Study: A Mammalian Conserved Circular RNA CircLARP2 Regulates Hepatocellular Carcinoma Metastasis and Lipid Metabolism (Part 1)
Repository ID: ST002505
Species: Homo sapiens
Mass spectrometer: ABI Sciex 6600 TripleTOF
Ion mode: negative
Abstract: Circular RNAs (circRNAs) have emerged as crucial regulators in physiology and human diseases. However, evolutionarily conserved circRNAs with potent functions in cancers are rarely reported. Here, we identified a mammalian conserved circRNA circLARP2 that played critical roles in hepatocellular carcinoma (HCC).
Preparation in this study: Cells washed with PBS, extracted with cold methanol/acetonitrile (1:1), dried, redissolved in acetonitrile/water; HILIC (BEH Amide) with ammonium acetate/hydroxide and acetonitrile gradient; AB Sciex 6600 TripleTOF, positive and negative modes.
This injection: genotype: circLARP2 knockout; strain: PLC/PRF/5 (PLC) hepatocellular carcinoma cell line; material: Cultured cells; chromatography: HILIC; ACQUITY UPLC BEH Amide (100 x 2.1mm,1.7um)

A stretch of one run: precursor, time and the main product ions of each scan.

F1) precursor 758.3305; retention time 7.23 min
{mass=243.025;height=999  mass=272.083;height=233  mass=304.057;height=466  mass=306.080;height=350  mass=338.050;height=466  mass=376.118;height=233  mass=376.134;height=233  mass=410.113;height=233  mass=454.113;height=350  mass=681.198;height=466  mass=681.216;height=233  mass=715.172;height=583  mass=715.217;height=466  mass=758.330;height=994}

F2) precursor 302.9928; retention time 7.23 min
{mass=78.961;height=999  mass=79.960;height=200  mass=96.965;height=200}

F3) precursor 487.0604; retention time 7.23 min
{mass=78.960;height=199  mass=96.970;height=12  mass=242.275;height=12  mass=243.028;height=999  mass=444.082;height=15}

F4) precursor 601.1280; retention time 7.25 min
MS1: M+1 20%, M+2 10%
{mass=78.960;height=19  mass=79.955;height=19  mass=96.960;height=999  mass=134.051;height=13  mass=176.934;height=19  mass=192.990;height=26  mass=210.999;height=26  mass=328.044;height=19  mass=346.056;height=703  mass=408.013;height=47  mass=426.020;height=19  mass=522.028;height=26  mass=558.063;height=215  mass=601.136;height=19}

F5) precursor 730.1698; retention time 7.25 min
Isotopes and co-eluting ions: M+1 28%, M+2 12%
{mass=96.960;height=499  mass=272.953;height=28  mass=290.089;height=28  mass=328.036;height=28  mass=346.062;height=35  mass=388.060;height=134  mass=408.010;height=21  mass=408.027;height=21  mass=426.020;height=56  mass=540.057;height=539  mass=632.200;height=999  mass=633.203;height=106  mass=662.088;height=21  mass=662.128;height=21}

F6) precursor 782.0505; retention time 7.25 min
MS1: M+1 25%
{mass=96.959;height=117  mass=218.905;height=47  mass=388.057;height=47  mass=540.060;height=529  mass=541.060;height=47  mass=632.200;height=515  mass=633.179;height=47  mass=633.200;height=70  mass=641.995;height=47  mass=660.000;height=999  mass=660.986;height=70  mass=661.022;height=47  mass=662.026;height=47  mass=662.073;height=47}

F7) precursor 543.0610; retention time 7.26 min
{mass=78.960;height=323  mass=96.968;height=430  mass=134.042;height=215  mass=158.928;height=323  mass=160.927;height=323  mass=272.953;height=215  mass=273.959;height=215  mass=274.958;height=323  mass=274.984;height=215  mass=329.050;height=215  mass=330.042;height=215  mass=331.067;height=215  mass=444.956;height=323  mass=445.092;height=999}

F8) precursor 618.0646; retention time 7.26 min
{mass=78.962;height=23  mass=158.924;height=23  mass=272.960;height=36  mass=282.033;height=109  mass=300.052;height=28  mass=323.027;height=45  mass=362.003;height=95  mass=384.979;height=224  mass=402.990;height=114  mass=504.034;height=43  mass=522.041;height=26  mass=606.073;height=999  mass=607.083;height=43  mass=618.059;height=129}

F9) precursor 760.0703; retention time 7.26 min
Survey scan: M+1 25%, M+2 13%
{mass=346.054;height=22  mass=540.047;height=220  mass=558.063;height=999  mass=559.066;height=39  mass=638.018;height=32  mass=675.102;height=12}

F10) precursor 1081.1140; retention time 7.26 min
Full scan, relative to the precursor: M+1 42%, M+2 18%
{mass=346.043;height=15  mass=346.062;height=46  mass=522.044;height=31  mass=540.047;height=971  mass=541.050;height=46  mass=558.066;height=552  mass=559.056;height=31  mass=638.018;height=46  mass=675.135;height=31  mass=734.046;height=31  mass=869.094;height=31  mass=1063.063;height=31  mass=1063.118;height=61  mass=1081.112;height=999}

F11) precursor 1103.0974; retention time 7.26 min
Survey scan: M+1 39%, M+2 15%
{mass=540.050;height=162  mass=541.037;height=10  mass=541.073;height=15  mass=558.057;height=15  mass=756.030;height=10  mass=756.057;height=10  mass=891.095;height=35  mass=971.079;height=10  mass=989.066;height=10  mass=1081.084;height=20  mass=1081.121;height=20  mass=1085.080;height=73  mass=1099.625;height=15  mass=1103.090;height=999}

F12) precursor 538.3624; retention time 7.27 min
{mass=96.959;height=999  mass=300.038;height=333  mass=304.055;height=333  mass=317.968;height=333  mass=323.022;height=333  mass=376.082;height=333}

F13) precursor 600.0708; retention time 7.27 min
{mass=96.960;height=999  mass=158.919;height=72  mass=176.939;height=36  mass=332.977;height=36  mass=346.051;height=36  mass=388.074;height=36  mass=407.998;height=72  mass=540.041;height=72  mass=540.060;height=72  mass=600.072;height=72}

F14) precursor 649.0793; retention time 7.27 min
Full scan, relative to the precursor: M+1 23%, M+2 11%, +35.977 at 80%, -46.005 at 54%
{mass=78.960;height=45  mass=96.959;height=45  mass=150.048;height=91  mass=192.986;height=45  mass=211.001;height=45  mass=344.031;height=91  mass=362.059;height=45  mass=365.981;height=45  mass=380.011;height=45  mass=384.979;height=45  mass=498.008;height=45  mass=538.024;height=91  mass=540.034;height=45  mass=649.071;height=999}

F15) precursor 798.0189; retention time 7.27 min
{mass=96.959;height=20  mass=158.933;height=39  mass=272.960;height=39  mass=328.044;height=79  mass=346.046;height=59  mass=408.001;height=59  mass=408.021;height=39  mass=426.011;height=79  mass=540.044;height=999  mass=541.050;height=119  mass=661.997;height=59  mass=662.081;height=59  mass=662.110;height=59  mass=675.949;height=79}

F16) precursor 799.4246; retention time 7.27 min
{mass=328.042;height=124  mass=408.007;height=124  mass=426.014;height=124  mass=453.066;height=124  mass=540.060;height=999  mass=541.070;height=248  mass=662.070;height=124  mass=662.106;height=124  mass=677.964;height=248  mass=764.013;height=124  mass=799.416;height=703}

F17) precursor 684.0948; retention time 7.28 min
{mass=282.037;height=383  mass=378.022;height=329  mass=383.000;height=631  mass=384.982;height=147  mass=401.009;height=123  mass=402.984;height=256  mass=444.953;height=819  mass=462.953;height=256  mass=480.963;height=340  mass=526.094;height=137  mass=562.030;height=221  mass=630.025;height=242  mass=648.023;height=999  mass=666.034;height=940}

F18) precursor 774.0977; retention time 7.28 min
{mass=282.040;height=32  mass=328.052;height=22  mass=444.935;height=22  mass=444.950;height=32  mass=462.969;height=22  mass=480.981;height=22  mass=526.123;height=22  mass=540.047;height=999  mass=541.043;height=54  mass=606.055;height=22  mass=606.080;height=22  mass=606.094;height=22  mass=648.030;height=43  mass=684.047;height=112}

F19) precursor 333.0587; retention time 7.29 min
{mass=78.960;height=292  mass=96.970;height=72  mass=150.982;height=12  mass=152.998;height=999  mass=171.010;height=134  mass=241.016;height=638  mass=259.030;height=36}

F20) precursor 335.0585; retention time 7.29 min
{mass=78.960;height=180  mass=80.964;height=15  mass=96.972;height=59  mass=98.974;height=15  mass=152.997;height=999  mass=153.998;height=29  mass=155.000;height=74  mass=171.009;height=142  mass=240.258;height=29  mass=241.012;height=492  mass=243.014;height=145  mass=259.023;height=29  mass=333.061;height=507  mass=335.059;height=202}

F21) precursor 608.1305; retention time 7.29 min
{mass=78.960;height=217  mass=272.953;height=191  mass=282.040;height=300  mass=284.042;height=278  mass=323.024;height=146  mass=362.000;height=237  mass=363.006;height=179  mass=364.014;height=276  mass=384.979;height=497  mass=385.992;height=453  mass=386.986;height=999  mass=402.990;height=150  mass=403.992;height=162  mass=404.998;height=267}

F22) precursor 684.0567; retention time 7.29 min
{mass=282.033;height=185  mass=284.049;height=48  mass=378.017;height=56  mass=382.991;height=68  mass=384.985;height=102  mass=385.992;height=61  mass=386.986;height=240  mass=444.947;height=282  mass=462.966;height=53  mass=480.960;height=68  mass=608.070;height=999  mass=630.028;height=54  mass=648.030;height=279  mass=666.034;height=247}

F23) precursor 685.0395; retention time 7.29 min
{mass=282.047;height=369  mass=283.043;height=147  mass=379.036;height=221  mass=382.997;height=295  mass=402.987;height=221  mass=444.953;height=409  mass=445.949;height=369  mass=462.959;height=221  mass=480.985;height=221  mass=608.070;height=999  mass=631.031;height=221  mass=648.033;height=221  mass=649.028;height=514  mass=667.057;height=714}

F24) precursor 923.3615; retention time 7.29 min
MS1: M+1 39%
{mass=384.979;height=65  mass=402.987;height=49  mass=404.992;height=33  mass=485.107;height=33  mass=526.075;height=33  mass=526.104;height=65  mass=540.047;height=49  mass=606.031;height=49  mass=606.066;height=221  mass=808.324;height=49  mass=809.151;height=770  mass=810.155;height=82  mass=905.350;height=115  mass=923.356;height=999}

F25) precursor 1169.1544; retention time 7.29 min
{mass=402.990;height=67  mass=604.154;height=67  mass=606.073;height=999  mass=809.139;height=727  mass=845.083;height=67  mass=923.352;height=365  mass=923.399;height=135  mass=924.339;height=67  mass=965.975;height=67  mass=966.015;height=252  mass=966.058;height=168  mass=966.076;height=67  mass=1151.052;height=67  mass=1151.081;height=168}

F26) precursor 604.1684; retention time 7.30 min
{mass=78.956;height=77  mass=96.979;height=51  mass=111.014;height=51  mass=158.922;height=191  mass=176.930;height=51  mass=192.992;height=51  mass=262.013;height=51  mass=282.030;height=77  mass=305.023;height=103  mass=380.016;height=167  mass=384.979;height=219  mass=402.987;height=999  mass=404.009;height=103  mass=586.039;height=77}

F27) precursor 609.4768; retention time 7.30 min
{mass=274.965;height=213  mass=282.040;height=213  mass=283.036;height=213  mass=284.042;height=267  mass=285.037;height=213  mass=365.012;height=376  mass=384.985;height=620  mass=385.981;height=266  mass=386.986;height=999  mass=387.996;height=884  mass=402.998;height=545  mass=403.995;height=267  mass=405.004;height=352  mass=606.069;height=332}

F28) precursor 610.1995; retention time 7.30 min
{mass=78.958;height=411  mass=158.922;height=411  mass=260.954;height=309  mass=272.956;height=309  mass=274.965;height=309  mass=282.037;height=309  mass=283.041;height=309  mass=284.039;height=514  mass=323.027;height=309  mass=366.008;height=411  mass=386.986;height=999  mass=387.985;height=411  mass=388.990;height=600  mass=606.059;height=720}

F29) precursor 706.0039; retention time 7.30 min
{mass=354.860;height=117  mass=402.006;height=117  mass=402.996;height=194  mass=422.948;height=228  mass=422.968;height=117  mass=424.976;height=155  mass=444.002;height=117  mass=445.934;height=117  mass=468.916;height=617  mass=502.915;height=194  mass=585.053;height=194  mass=628.062;height=999  mass=669.964;height=259  mass=705.999;height=216}

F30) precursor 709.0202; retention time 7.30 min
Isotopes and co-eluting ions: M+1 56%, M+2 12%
{mass=158.924;height=9  mass=272.960;height=15  mass=305.018;height=7  mass=384.982;height=517  mass=385.989;height=11  mass=402.993;height=81  mass=464.948;height=24  mass=611.050;height=11  mass=613.046;height=14  mass=614.062;height=11  mass=614.076;height=11  mass=628.041;height=11  mass=629.045;height=37  mass=709.015;height=999}

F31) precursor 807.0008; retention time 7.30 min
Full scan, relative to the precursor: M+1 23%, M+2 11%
{mass=305.016;height=10  mass=384.982;height=10  mass=402.993;height=999  mass=403.992;height=17  mass=482.956;height=35  mass=806.998;height=23}

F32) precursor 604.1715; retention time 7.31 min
{mass=78.962;height=77  mass=96.972;height=77  mass=111.021;height=115  mass=158.924;height=153  mass=272.970;height=153  mass=282.037;height=115  mass=282.054;height=153  mass=305.016;height=115  mass=305.036;height=192  mass=380.016;height=257  mass=384.993;height=277  mass=385.012;height=114  mass=402.996;height=999  mass=404.006;height=115}

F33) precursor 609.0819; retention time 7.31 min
{mass=78.962;height=27  mass=272.951;height=24  mass=282.028;height=27  mass=363.006;height=29  mass=364.006;height=51  mass=365.014;height=25  mass=384.979;height=40  mass=385.981;height=50  mass=386.986;height=73  mass=388.001;height=75  mass=402.990;height=25  mass=404.992;height=53  mass=406.000;height=35  mass=609.076;height=999}

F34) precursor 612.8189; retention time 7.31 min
{mass=176.928;height=35  mass=274.960;height=35  mass=282.047;height=53  mass=283.041;height=35  mass=284.035;height=53  mass=285.040;height=53  mass=325.033;height=53  mass=365.017;height=53  mass=385.995;height=70  mass=386.973;height=70  mass=386.997;height=70  mass=387.993;height=88  mass=609.069;height=999  mass=610.078;height=53}

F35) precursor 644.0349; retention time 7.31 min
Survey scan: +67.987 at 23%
{mass=238.888;height=123  mass=282.047;height=98  mass=316.919;height=74  mass=393.064;height=74  mass=401.986;height=123  mass=417.981;height=150  mass=424.971;height=74  mass=440.945;height=74  mass=459.986;height=74  mass=510.979;height=123  mass=585.043;height=243  mass=601.019;height=212  mass=628.051;height=999  mass=629.066;height=123}

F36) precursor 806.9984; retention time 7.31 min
{mass=402.993;height=999  mass=403.995;height=14  mass=482.959;height=33  mass=806.994;height=19}

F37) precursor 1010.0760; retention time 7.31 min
{mass=402.990;height=182  mass=482.959;height=12  mass=606.073;height=999  mass=607.073;height=31  mass=806.998;height=38}

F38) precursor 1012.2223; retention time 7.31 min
{mass=402.990;height=104  mass=403.983;height=20  mass=404.992;height=27  mass=606.076;height=999  mass=607.076;height=340  mass=608.074;height=535  mass=609.072;height=41  mass=806.990;height=53  mass=808.000;height=20  mass=808.995;height=59  mass=809.123;height=20  mass=809.159;height=27  mass=1010.078;height=27  mass=1012.223;height=838}

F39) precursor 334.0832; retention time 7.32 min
{mass=78.962;height=556  mass=96.970;height=103  mass=113.038;height=29  mass=152.995;height=999  mass=153.999;height=562  mass=171.005;height=294  mass=172.006;height=29  mass=196.076;height=44  mass=214.084;height=44  mass=224.005;height=29  mass=241.012;height=396  mass=242.019;height=556  mass=243.012;height=29  mass=260.024;height=73}

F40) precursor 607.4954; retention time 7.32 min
{mass=78.960;height=206  mass=158.926;height=168  mass=272.960;height=170  mass=282.040;height=440  mass=283.041;height=187  mass=323.029;height=194  mass=362.003;height=335  mass=364.008;height=145  mass=384.982;height=999  mass=385.986;height=427  mass=386.986;height=434  mass=402.996;height=329  mass=403.998;height=149  mass=405.001;height=147}

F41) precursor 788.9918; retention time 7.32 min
{mass=272.956;height=77  mass=282.037;height=163  mass=283.041;height=103  mass=364.006;height=69  mass=384.979;height=319  mass=385.986;height=129  mass=386.984;height=145  mass=402.996;height=58  mass=405.004;height=57  mass=464.939;height=353  mass=606.076;height=218  mass=607.076;height=408  mass=608.070;height=999  mass=788.982;height=322}

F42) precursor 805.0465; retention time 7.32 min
{mass=176.935;height=50  mass=384.979;height=248  mass=385.975;height=50  mass=386.984;height=50  mass=402.987;height=149  mass=464.942;height=125  mass=481.012;height=236  mass=499.018;height=75  mass=606.087;height=125  mass=607.066;height=125  mass=608.077;height=378  mass=709.030;height=167  mass=788.978;height=75  mass=805.035;height=999}

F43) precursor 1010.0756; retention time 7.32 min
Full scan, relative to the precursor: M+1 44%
{mass=402.993;height=43  mass=606.069;height=999  mass=607.073;height=29  mass=806.998;height=40  mass=1010.065;height=59}

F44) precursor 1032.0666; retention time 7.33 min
{mass=402.990;height=82  mass=482.962;height=17  mass=504.946;height=23  mass=606.069;height=999  mass=607.076;height=48  mass=686.048;height=11  mass=708.024;height=217  mass=708.828;height=11  mass=709.015;height=29  mass=807.002;height=29  mass=807.030;height=17  mass=828.972;height=95  mass=1010.061;height=23  mass=1032.057;height=378}

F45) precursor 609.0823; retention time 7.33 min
{mass=275.968;height=21  mass=282.035;height=23  mass=283.046;height=37  mass=284.047;height=28  mass=364.014;height=34  mass=365.009;height=43  mass=384.988;height=42  mass=385.981;height=63  mass=386.989;height=97  mass=387.993;height=90  mass=403.998;height=21  mass=404.995;height=39  mass=406.000;height=34  mass=609.083;height=999}

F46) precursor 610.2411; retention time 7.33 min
{mass=78.956;height=222  mass=274.970;height=222  mass=282.042;height=222  mass=284.042;height=222  mass=323.027;height=277  mass=361.998;height=222  mass=384.977;height=332  mass=385.986;height=381  mass=386.981;height=514  mass=387.990;height=999  mass=388.996;height=392  mass=402.996;height=383  mass=406.008;height=277  mass=606.066;height=543}

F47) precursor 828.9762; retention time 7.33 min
{mass=323.022;height=59  mass=384.979;height=59  mass=385.989;height=59  mass=387.974;height=59  mass=402.996;height=528  mass=406.966;height=119  mass=406.977;height=59  mass=504.937;height=999  mass=505.960;height=59  mass=584.887;height=59  mass=606.097;height=59  mass=609.086;height=399  mass=610.075;height=248  mass=610.106;height=147}

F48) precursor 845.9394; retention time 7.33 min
{mass=158.926;height=14  mass=238.156;height=14  mass=238.890;height=999  mass=402.984;height=14  mass=403.007;height=14  mass=441.976;height=155  mass=504.924;height=19  mass=504.946;height=24  mass=606.080;height=107  mass=642.893;height=102  mass=828.972;height=14}

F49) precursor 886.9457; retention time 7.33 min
{mass=158.931;height=19  mass=238.888;height=122  mass=384.988;height=28  mass=402.990;height=19  mass=441.964;height=19  mass=482.965;height=999  mass=483.954;height=19  mass=540.037;height=28  mass=562.967;height=19  mass=606.056;height=28  mass=642.893;height=19  mass=886.943;height=46}

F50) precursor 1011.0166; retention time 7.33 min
{mass=402.993;height=72  mass=403.995;height=31  mass=482.965;height=19  mass=606.076;height=640  mass=607.066;height=999  mass=608.084;height=53  mass=686.850;height=15  mass=806.990;height=32  mass=808.008;height=67}

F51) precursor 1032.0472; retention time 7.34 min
{mass=402.990;height=175  mass=403.989;height=29  mass=404.003;height=19  mass=482.956;height=19  mass=504.940;height=48  mass=606.076;height=999  mass=607.080;height=313  mass=708.009;height=436  mass=708.828;height=48  mass=709.011;height=48  mass=808.000;height=29  mass=828.968;height=336  mass=1011.061;height=38  mass=1032.052;height=670}

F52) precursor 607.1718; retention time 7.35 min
{mass=78.960;height=108  mass=158.924;height=97  mass=272.958;height=144  mass=282.037;height=271  mass=283.041;height=229  mass=300.050;height=83  mass=323.029;height=173  mass=324.030;height=184  mass=362.003;height=271  mass=363.009;height=249  mass=384.982;height=782  mass=385.984;height=999  mass=402.993;height=283  mass=403.995;height=368}

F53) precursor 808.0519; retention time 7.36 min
{mass=158.922;height=11  mass=305.016;height=11  mass=384.988;height=15  mass=402.996;height=999  mass=403.995;height=974  mass=405.001;height=62  mass=482.959;height=44  mass=483.960;height=48  mass=606.070;height=64}

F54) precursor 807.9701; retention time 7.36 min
{mass=78.958;height=75  mass=111.020;height=164  mass=158.924;height=247  mass=272.958;height=80  mass=290.965;height=22  mass=305.016;height=26  mass=323.034;height=22  mass=384.976;height=48  mass=402.993;height=999  mass=403.992;height=793  mass=404.992;height=52  mass=482.965;height=49  mass=483.966;height=57  mass=606.062;height=55}

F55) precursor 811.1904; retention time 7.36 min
{mass=323.024;height=108  mass=384.976;height=108  mass=402.990;height=650  mass=403.997;height=721  mass=404.998;height=180  mass=504.128;height=108  mass=526.097;height=108  mass=528.094;height=144  mass=528.120;height=144  mass=606.073;height=264  mass=607.076;height=302  mass=608.067;height=999  mass=628.048;height=144  mass=809.147;height=434}

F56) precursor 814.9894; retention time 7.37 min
{mass=158.924;height=16  mass=378.913;height=16  mass=402.995;height=164  mass=410.978;height=16  mass=428.983;height=16  mass=489.941;height=49  mass=490.940;height=999  mass=491.937;height=33  mass=606.073;height=33  mass=608.063;height=49  mass=717.006;height=82  mass=735.016;height=33  mass=809.175;height=33  mass=811.166;height=260}

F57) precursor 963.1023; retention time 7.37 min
{mass=606.076;height=12  mass=607.073;height=12  mass=628.044;height=18  mass=629.059;height=23  mass=634.069;height=106  mass=657.100;height=12  mass=759.034;height=12  mass=814.957;height=18  mass=814.981;height=12  mass=815.037;height=12  mass=828.046;height=12  mass=945.083;height=12  mass=960.079;height=12  mass=963.117;height=999}

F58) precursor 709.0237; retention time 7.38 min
{mass=78.958;height=13  mass=158.924;height=18  mass=174.984;height=13  mass=272.958;height=22  mass=297.005;height=26  mass=323.024;height=40  mass=384.987;height=635  mass=402.990;height=123  mass=464.945;height=18  mass=613.056;height=129  mass=614.051;height=66  mass=629.059;height=31  mass=650.027;height=22  mass=709.022;height=999}

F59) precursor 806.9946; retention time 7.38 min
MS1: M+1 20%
{mass=305.021;height=15  mass=384.982;height=23  mass=402.993;height=999  mass=404.000;height=26  mass=482.956;height=65  mass=583.087;height=12  mass=709.044;height=34  mass=710.051;height=12}

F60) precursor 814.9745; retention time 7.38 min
{mass=378.916;height=39  mass=384.987;height=39  mass=402.993;height=999  mass=410.972;height=39  mass=482.937;height=39  mass=490.949;height=518  mass=491.971;height=39  mass=540.043;height=39  mass=606.079;height=39  mass=717.003;height=39  mass=719.032;height=39  mass=796.962;height=39  mass=807.006;height=39  mass=808.088;height=39}
